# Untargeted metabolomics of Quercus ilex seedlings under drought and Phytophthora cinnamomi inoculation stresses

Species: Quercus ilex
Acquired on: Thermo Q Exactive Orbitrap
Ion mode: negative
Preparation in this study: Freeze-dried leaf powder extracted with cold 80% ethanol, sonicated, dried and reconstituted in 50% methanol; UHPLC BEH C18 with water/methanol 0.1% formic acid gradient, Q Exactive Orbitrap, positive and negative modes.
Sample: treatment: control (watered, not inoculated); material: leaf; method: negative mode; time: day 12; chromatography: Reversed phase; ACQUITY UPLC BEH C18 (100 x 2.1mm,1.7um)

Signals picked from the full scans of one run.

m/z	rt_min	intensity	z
413.1664	4.16	8.8e5	1
389.1452	4.16	7.8e5	1
303.0508	4.17	2.6e6	1
675.1115	4.17	2.0e6	1
645.1228	4.17	9.0e5	1
401.1087	4.17	8.8e6	1
112.9893	4.18	1.7e6	-
421.1121	4.18	1.4e6	1
481.1351	4.18	1.3e6	1
347.0769	4.18	1.2e6	1
329.0876	4.18	1.4e6	1
597.1069	4.18	1.0e6	1
391.1221	4.18	9.2e5	1
551.0389	4.19	5.6e6	2
581.0910	4.19	1.7e6	1
113.9887	4.20	6.1e6	-
327.1083	4.20	4.4e6	1
603.0702	4.20	7.6e6	2
483.0781	4.20	7.4e6	1
633.0730	4.20	4.6e6	2
437.1087	4.20	2.2e6	1
297.0249	4.21	1.2e6	1
439.1607	4.22	3.2e6	1
457.1713	4.22	1.4e6	1
865.1983	4.22	6.7e6	1
377.0875	4.22	3.2e6	1
584.1058	4.22	2.3e6	2
652.1326	4.22	1.2e6	2
348.1297	4.23	4.6e6	1
860.0809	4.23	3.2e6	2
405.0858	4.23	3.2e6	1
181.0506	4.23	2.8e6	1
341.0874	4.23	2.6e6	1
144.0453	4.24	3.3e6	1
403.1243	4.24	2.7e6	1
431.1556	4.24	1.5e6	1
858.0661	4.24	8.9e5	2
325.0927	4.24	1.8e6	1
359.0982	4.24	1.2e6	1
593.1299	4.25	1.4e6	1
469.1713	4.25	2.5e6	1
859.0733	4.25	2.0e6	2
447.1870	4.26	1.9e6	1
219.1236	4.26	1.2e6	1
785.5853	4.26	1.1e6	-
686.0651	4.27	1.2e6	2
447.1143	4.27	8.5e5	1
689.1506	4.27	7.8e5	1
285.1342	4.28	5.6e6	1
112.9818	4.28	1.8e6	-
177.0192	4.28	8.6e6	1
121.0294	4.28	7.6e6	1
635.0418	4.28	1.7e6	2
527.1402	4.29	6.7e6	1
822.0997	4.29	1.2e6	2
521.0906	4.29	8.5e5	1
407.0982	4.29	8.2e5	1
395.1919	4.29	3.5e6	1
382.1141	4.29	2.6e6	1
567.0964	4.29	2.0e6	1
557.1507	4.29	1.7e6	1
827.1230	4.29	1.4e6	1
467.0359	4.30	3.9e6	2
551.0806	4.30	2.3e6	1
511.1088	4.30	2.2e6	1
489.0805	4.30	9.4e5	1
401.1450	4.30	9.4e5	1
417.1401	4.31	1.5e6	1
860.0818	4.31	5.6e6	2
392.0384	4.31	2.2e6	2
175.0610	4.31	9.7e5	-
421.0445	4.32	1.4e6	1
403.1607	4.32	9.7e5	1
539.1401	4.32	9.3e5	1
745.1405	4.32	8.5e5	1
579.1501	4.33	2.5e6	1
647.1979	4.33	2.0e6	1
165.0191	4.33	2.0e6	1
541.1689	4.33	1.9e6	1
511.1792	4.33	1.7e6	1
353.0875	4.33	8.5e5	1
954.0975	4.34	3.0e6	2
523.1664	4.34	1.5e6	1
425.1452	4.34	1.3e6	1
299.0406	4.35	4.7e6	1
449.1087	4.35	3.0e6	1
183.0297	4.35	1.8e6	1
541.0256	4.35	1.7e6	2
495.1144	4.35	1.1e6	1
652.1325	4.35	1.1e6	-
784.0759	4.36	2.8e6	2
179.0349	4.36	7.8e6	1
409.0596	4.36	2.2e6	1
466.0281	4.37	1.4e6	2
785.0837	4.37	7.4e6	2
391.1244	4.37	4.3e6	1
581.0912	4.37	9.6e5	1
453.0673	4.38	3.7e6	1
384.1450	4.38	2.7e6	1
501.1826	4.38	2.1e6	1
453.1189	4.38	1.9e6	1
307.0457	4.38	9.2e5	1
796.0748	4.38	7.8e5	2
758.0669	4.38	8.3e5	2
861.0895	4.39	7.1e6	2
729.1453	4.39	3.1e6	1
431.1193	4.39	9.0e5	1
720.0697	4.39	8.4e5	2
247.0245	4.39	2.7e6	1
307.0093	4.39	2.3e6	1
417.1401	4.39	1.9e6	1
401.0874	4.39	1.7e6	1
288.9989	4.39	1.5e6	1
245.0089	4.39	1.2e6	-
321.0249	4.39	8.9e5	1
403.1243	4.39	8.1e5	-
527.0643	4.40	7.4e6	2
325.0926	4.40	5.6e6	1
175.0610	4.40	2.5e6	1
451.2184	4.40	1.6e6	1
101.0243	4.40	1.4e6	-
143.0348	4.40	1.2e6	-
243.0484	4.40	1.1e6	-
78.9590	4.40	2.8e6	-
429.1035	4.41	2.5e6	1
457.0775	4.41	7.8e5	1
112.9814	4.41	2.0e6	-
415.1243	4.41	1.8e6	1
393.1764	4.42	8.6e5	1
347.0769	4.42	5.3e6	1
355.1032	4.42	1.6e6	1
447.1870	4.42	1.4e6	1
508.1005	4.42	1.2e6	2
361.0927	4.42	8.5e5	1
216.9282	4.42	7.8e5	-
860.0814	4.43	1.2e6	-
359.0018	4.43	1.4e6	1
593.1299	4.43	1.3e6	1
407.1557	4.43	8.5e5	1
523.1664	4.44	3.1e6	1
371.0980	4.44	1.3e6	1
221.9466	4.44	8.6e5	-
503.1770	4.46	1.8e6	1
437.1085	4.46	1.0e6	1
259.0722	4.46	1.1e6	1
395.1919	4.46	9.9e5	1
431.1192	4.47	2.5e6	1
469.0047	4.47	1.5e6	1
675.1115	4.47	6.8e6	1
407.0981	4.47	3.5e6	1
357.1188	4.47	1.7e6	1
691.1281	4.47	1.3e6	1
613.1116	4.47	9.4e5	-
635.0886	4.48	4.1e6	1
645.1223	4.48	3.5e6	1
623.1405	4.48	1.1e6	1
419.0982	4.48	8.2e5	1
575.1189	4.48	1.0e6	-
341.1238	4.49	4.7e6	1
576.1265	4.49	2.0e6	2
491.1228	4.49	1.8e6	1
199.0974	4.49	1.3e6	-
113.9887	4.49	5.3e6	-
477.1378	4.49	8.1e5	1
300.1086	4.50	3.1e6	1
663.0622	4.50	1.0e6	2
323.1344	4.50	1.0e6	1
541.0255	4.51	7.6e6	2
459.1507	4.51	2.2e6	1
471.1505	4.51	1.8e6	1
437.0727	4.51	1.7e6	1
499.0648	4.51	1.2e6	1
552.0167	4.51	7.8e5	2
113.9887	4.51	6.0e6	-
403.1241	4.51	3.1e6	1
319.0819	4.51	2.7e6	1
389.0876	4.51	1.1e6	1
395.1191	4.51	1.0e6	1
467.1767	4.51	8.8e5	1
618.0386	4.51	8.7e5	2
466.0280	4.52	3.3e6	2
910.0779	4.52	7.8e5	2
337.0927	4.52	8.9e6	1
541.1924	4.52	3.8e6	1
361.1054	4.52	2.2e6	1
541.2136	4.52	1.9e6	1
241.1080	4.52	1.3e6	1
593.1300	4.52	1.1e6	1
587.1978	4.52	9.8e5	1
571.2029	4.52	9.5e5	1
872.0798	4.52	8.5e5	2
423.1060	4.53	4.8e6	1
439.1219	4.53	2.5e6	1
784.0761	4.53	2.2e6	2
325.0926	4.53	9.6e5	1
551.0387	4.54	5.6e6	2
409.1501	4.54	1.3e6	1
429.1024	4.54	1.0e6	1
323.0325	4.54	4.8e6	1
369.0379	4.54	1.1e6	1
